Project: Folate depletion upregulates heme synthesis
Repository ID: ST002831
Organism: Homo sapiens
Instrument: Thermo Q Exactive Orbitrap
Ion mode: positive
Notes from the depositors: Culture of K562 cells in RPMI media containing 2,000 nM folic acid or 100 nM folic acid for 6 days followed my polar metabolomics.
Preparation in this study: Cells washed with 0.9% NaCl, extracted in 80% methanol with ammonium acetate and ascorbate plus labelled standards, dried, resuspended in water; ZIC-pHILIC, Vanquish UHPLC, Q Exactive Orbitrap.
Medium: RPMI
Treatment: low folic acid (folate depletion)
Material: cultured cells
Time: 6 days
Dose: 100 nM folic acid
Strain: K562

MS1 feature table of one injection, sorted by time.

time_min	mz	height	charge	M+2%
8.21	273.072	2.2e5	-	-
8.21	197.008	2.0e5	-	-
8.21	405.114	1.9e5	-	-
8.21	380.111	1.9e5	-	-
8.21	142.050	1.9e5	-	-
8.21	350.072	1.9e5	-	-
8.21	153.019	1.7e5	-	-
8.21	271.093	1.7e5	-	-
8.21	263.088	1.6e5	-	-
8.21	196.061	1.5e5	-	-
8.21	322.113	1.5e5	-	-
8.21	301.103	1.4e5	-	-
8.21	762.592	1.3e5	-	-
8.21	381.078	1.3e5	-	-
8.21	231.145	1.3e5	-	-
8.21	406.099	1.2e5	-	-
8.21	316.188	1.0e5	-	-
8.21	348.093	1.0e5	-	-
8.21	244.045	9.9e4	-	-
8.21	131.118	9.4e4	-	-
8.24	447.066	1.2e6	1	-
8.24	215.019	9.3e5	-	-
8.24	234.077	7.3e5	-	-
8.24	158.056	7.3e5	-	-
8.24	303.119	6.9e5	-	-
8.24	247.045	6.7e5	-	-
8.24	344.061	6.7e5	-	-
8.24	329.061	5.7e5	-	-
8.24	360.056	5.3e5	-	-
8.24	171.040	4.1e5	-	-
8.24	168.077	4.0e5	-	-
8.24	377.083	3.8e5	-	-
8.24	287.124	3.7e5	-	-
8.24	297.040	3.7e5	-	-
8.24	189.037	3.5e5	-	-
8.24	185.128	3.1e5	-	-
8.24	173.021	3.1e5	-	-
8.24	264.071	3.0e5	-	-
8.24	431.089	2.7e5	-	-
8.24	201.051	2.6e5	-	-
8.24	348.056	2.5e5	-	-
8.24	290.087	2.3e5	-	-
8.24	455.047	2.2e5	-	-
8.24	137.045	2.1e5	-	-
8.24	251.007	2.0e5	-	-
8.24	98.984	2.0e5	-	-
8.24	326.051	1.8e5	-	-
8.24	235.030	1.8e5	-	-
8.24	326.098	1.6e5	-	-
8.24	389.119	1.4e5	-	-
8.24	331.114	1.4e5	-	-
8.24	375.103	1.4e5	-	-
8.24	478.113	1.3e5	-	-
8.24	450.092	1.3e5	-	-
8.24	329.098	1.3e5	-	-
8.24	382.038	1.2e5	-	-
8.24	141.018	1.2e5	-	-
8.24	388.088	1.2e5	-	-
8.24	399.104	1.1e5	-	-
8.24	361.124	1.1e5	-	-
8.24	354.082	1.1e5	-	-
8.24	333.129	1.1e5	-	-
8.24	332.098	1.0e5	-	-
8.28	319.009	1.3e6	-	-
8.28	295.051	9.5e5	-	-
8.28	166.071	7.6e5	-	-
8.28	281.068	7.3e5	-	-
8.28	143.045	6.1e5	-	-
8.28	269.027	6.0e5	-	-
8.28	337.020	6.0e5	-	-
8.28	245.077	5.9e5	-	-
8.28	122.027	4.9e5	-	-
8.28	243.061	4.5e5	-	-
8.28	352.055	3.7e5	-	-
8.28	403.128	3.6e5	-	-
8.28	154.071	3.4e5	-	-
8.28	218.048	3.0e5	-	-
8.28	291.119	2.1e5	-	-
8.28	390.067	2.0e5	-	-
8.28	302.098	2.0e5	-	-
8.28	288.071	2.0e5	-	-
8.28	227.066	1.9e5	-	-
8.28	291.082	1.9e5	-	-
8.28	336.082	1.8e5	-	-
8.28	334.983	1.6e5	-	-
8.28	363.103	1.6e5	-	-
8.28	223.027	1.5e5	-	-
8.28	125.035	1.5e5	-	-
8.28	343.077	1.4e5	-	-
8.28	280.072	1.4e5	-	-
8.28	284.088	1.4e5	-	-
8.28	280.103	1.3e5	-	-
8.28	177.088	1.3e5	-	-
8.28	297.049	1.2e5	-	-
8.28	248.096	1.2e5	-	-
8.31	205.068	9.5e5	-	-
8.31	264.108	8.8e5	1	-
8.31	302.053	8.0e5	-	-
8.31	319.023	6.8e5	-	-
8.31	332.065	6.0e5	-	-
